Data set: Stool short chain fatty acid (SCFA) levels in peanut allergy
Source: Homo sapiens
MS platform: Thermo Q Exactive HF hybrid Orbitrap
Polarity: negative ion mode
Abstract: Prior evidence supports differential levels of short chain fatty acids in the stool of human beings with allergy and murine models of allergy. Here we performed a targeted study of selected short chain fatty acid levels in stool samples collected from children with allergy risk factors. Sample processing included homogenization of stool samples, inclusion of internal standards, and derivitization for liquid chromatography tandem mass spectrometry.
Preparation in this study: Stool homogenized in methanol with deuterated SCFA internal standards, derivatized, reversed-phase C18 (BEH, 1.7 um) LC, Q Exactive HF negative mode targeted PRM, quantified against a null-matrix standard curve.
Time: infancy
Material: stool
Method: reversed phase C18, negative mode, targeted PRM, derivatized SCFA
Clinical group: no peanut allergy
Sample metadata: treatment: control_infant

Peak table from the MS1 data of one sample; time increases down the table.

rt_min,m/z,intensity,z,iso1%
10.54,313.175,6.4e3,-,-
10.54,200.919,6.2e3,-,-
10.54,437.071,9.8e3,-,-
10.54,171.831,7.5e3,-,-
10.54,432.865,5.4e3,-,-
10.54,228.994,5.1e3,-,-
10.54,236.887,5.1e3,-,-
10.55,381.115,6.8e3,-,-
10.55,385.939,5.6e3,-,-
10.55,229.937,5.3e3,-,-
10.55,397.826,5.0e3,-,-
10.56,495.099,1.1e4,-,-
10.56,168.835,7.5e3,-,-
10.56,329.233,6.4e3,-,-
10.56,324.943,6.4e3,-,-
10.56,234.158,6.1e3,-,-
10.56,196.894,4.8e3,-,-
10.56,434.131,1.5e4,-,-
10.56,488.081,1.5e4,-,-
10.56,359.171,1.3e4,-,-
10.56,445.084,7.7e3,-,-
10.56,182.988,7.2e3,-,-
10.56,179.902,5.8e3,-,-
10.56,349.166,5.3e3,-,-
10.56,322.904,5.1e3,-,-
10.56,235.991,7.9e3,-,-
10.56,323.150,5.5e3,-,-
10.56,267.887,4.9e3,-,-
10.56,366.875,4.9e3,-,-
10.57,371.190,2.5e4,1,26
10.57,297.246,1.9e4,-,-
10.57,418.153,1.8e4,1,23
10.57,423.183,7.9e3,-,-
10.57,222.911,5.3e3,-,-
10.57,393.135,2.5e4,1,25
10.57,174.997,9.6e3,-,-
10.57,181.016,6.1e3,-,-
10.57,468.897,5.5e3,-,-
10.57,187.873,4.9e3,-,-
10.58,430.928,5.4e3,-,-
10.58,337.889,5.4e3,-,-
10.58,171.831,7.8e3,-,-
10.59,215.165,7.8e3,-,-
10.60,267.106,7.6e3,-,-
10.60,373.104,7.0e3,-,-
10.60,288.901,5.6e3,-,-
10.60,320.871,5.2e3,-,-
10.61,398.126,8.4e3,-,-
10.61,228.994,5.3e3,-,-
10.61,153.932,5.3e3,-,-
10.61,371.107,2.1e4,-,-
10.61,174.997,8.6e3,-,-
10.61,413.073,6.9e3,-,-
10.61,235.992,6.5e3,-,-
10.61,324.943,6.0e3,-,-
10.61,226.900,4.8e3,-,-
10.61,443.106,1.3e4,-,-
10.61,358.178,8.0e3,-,-
10.61,410.170,6.1e3,-,-
10.61,357.191,5.7e3,-,-
10.61,439.094,5.6e3,-,-
10.61,425.162,5.3e3,-,-
10.61,215.092,5.1e3,-,-
10.62,312.836,4.8e3,-,-
10.63,369.174,9.0e3,-,-
10.63,291.200,6.4e3,-,-
10.63,297.242,1.6e4,-,-
10.63,290.197,1.2e4,-,-
10.63,322.904,4.9e3,-,-
10.63,325.287,4.9e3,-,-
10.63,248.909,4.8e3,-,-
10.64,249.905,6.0e3,-,-
10.64,477.154,5.8e3,-,-
10.64,286.096,2.1e4,-,-
10.64,270.089,1.9e4,-,-
10.64,288.094,6.9e3,-,-
10.64,453.286,5.8e3,-,-
10.65,296.125,5.1e3,-,-
10.65,151.039,5.0e3,-,-
10.65,172.829,4.8e3,-,-
10.65,305.118,1.7e4,-,-
10.65,496.321,8.9e3,-,-
10.65,199.097,6.3e3,-,-
10.65,210.983,4.8e3,-,-
10.65,347.010,7.5e3,-,-
10.65,358.141,7.2e3,-,-
10.65,351.218,6.3e3,-,-
10.65,437.849,5.6e3,-,-
10.65,294.885,5.3e3,-,-
10.66,397.223,1.5e4,-,-
10.66,341.160,5.6e3,-,-
10.66,218.934,5.5e3,-,-
10.66,171.027,5.1e3,-,-
10.66,387.115,5.0e3,-,-
10.66,190.888,4.8e3,-,-
10.66,297.047,5.5e3,-,-
10.66,292.871,5.4e3,-,-
10.66,366.875,5.2e3,-,-
10.66,411.855,5.0e3,-,-
10.67,413.059,5.4e3,-,-
10.68,243.160,2.3e4,-,-
10.68,264.909,5.4e3,-,-
10.68,339.181,1.4e4,-,-
10.68,329.233,8.9e3,-,-
10.68,341.060,8.3e3,-,-
10.68,419.076,8.0e3,-,-
10.68,287.223,7.2e3,-,-
10.68,369.906,6.9e3,-,-
10.68,163.940,5.9e3,-,-
10.68,292.987,5.7e3,-,-
10.68,287.906,5.6e3,-,-
10.68,337.185,5.4e3,-,-
10.68,277.906,4.9e3,-,-
10.68,166.050,1.8e4,-,-
10.68,171.831,9.1e3,-,-
10.68,219.950,5.5e3,-,-
10.68,209.921,5.0e3,-,-
10.69,443.103,7.5e3,-,-
10.70,297.244,1.3e4,-,-
10.70,409.133,1.1e4,-,-
10.70,171.831,9.1e3,-,-
10.70,229.937,4.8e3,-,-
10.70,449.120,1.8e4,-,-
10.70,235.990,8.5e3,-,-
10.70,187.133,6.8e3,-,-
10.70,285.207,5.1e3,-,-
10.70,356.924,4.8e3,-,-
10.70,257.139,4.8e3,-,-
10.71,261.189,2.5e4,-,-
10.71,379.120,7.4e3,-,-
10.71,213.149,6.2e3,-,-
10.71,265.181,1.7e4,-,-
10.71,377.158,1.3e4,-,-
10.71,243.956,5.2e3,-,-
10.72,174.996,1.2e4,-,-
10.73,175.886,5.2e3,-,-
10.73,397.163,5.2e3,-,-
10.74,312.136,1.0e4,-,-
10.74,154.014,5.0e3,-,-
10.74,254.906,6.9e3,-,-
10.74,156.894,5.5e3,-,-
10.75,297.060,9.0e3,-,-
10.75,387.072,5.9e3,-,-
10.75,356.924,4.8e3,-,-
10.75,171.831,8.1e3,-,-
10.75,263.079,7.3e3,-,-
10.77,255.151,1.3e4,-,-
10.77,357.156,9.7e3,-,-
10.77,181.016,6.6e3,-,-
10.77,414.091,6.2e3,-,-
10.77,335.148,5.9e3,-,-
10.77,268.192,5.7e3,-,-
10.77,325.289,5.0e3,-,-
10.77,266.910,4.9e3,-,-
10.77,185.118,6.7e3,-,-
10.77,215.165,6.2e3,-,-
10.77,248.900,5.7e3,-,-
10.77,410.170,6.6e3,-,-
10.77,287.223,6.0e3,-,-
10.77,222.911,5.8e3,-,-
10.77,188.907,5.7e3,-,-
10.77,292.871,5.2e3,-,-
10.78,338.198,5.9e3,-,-
10.78,312.859,4.8e3,-,-
10.79,286.096,1.2e4,-,-
10.79,313.116,1.1e4,-,-
10.79,235.863,7.0e3,-,-
10.79,179.902,5.8e3,-,-
10.79,312.836,5.5e3,-,-
10.79,166.014,5.2e3,-,-
10.79,437.071,5.1e3,-,-
10.79,255.033,5.0e3,-,-
10.80,171.831,6.9e3,-,-
10.80,366.875,6.8e3,-,-
10.80,282.936,6.2e3,-,-
10.80,324.943,6.0e3,-,-
10.80,207.976,5.9e3,-,-
10.80,171.027,5.2e3,-,-
10.80,329.233,5.1e3,-,-
10.81,378.850,5.3e3,-,-
10.81,315.181,1.1e4,-,-
10.83,287.906,6.8e3,-,-
10.83,171.831,6.7e3,-,-
10.83,252.883,6.3e3,-,-
10.83,458.862,5.6e3,-,-
10.83,316.891,5.5e3,-,-
10.83,174.996,9.5e3,-,-
10.83,413.140,7.7e3,-,-
10.83,173.118,5.8e3,-,-
10.83,248.080,5.3e3,-,-
10.84,323.150,1.3e4,-,-
10.84,297.244,8.7e3,-,-
10.84,235.990,7.7e3,-,-
10.84,181.016,5.8e3,-,-
10.84,390.168,6.1e3,-,-
10.84,345.902,5.3e3,-,-
10.85,249.905,5.9e3,-,-
10.85,477.154,5.7e3,-,-
10.85,156.924,5.5e3,-,-
10.85,222.911,5.2e3,-,-
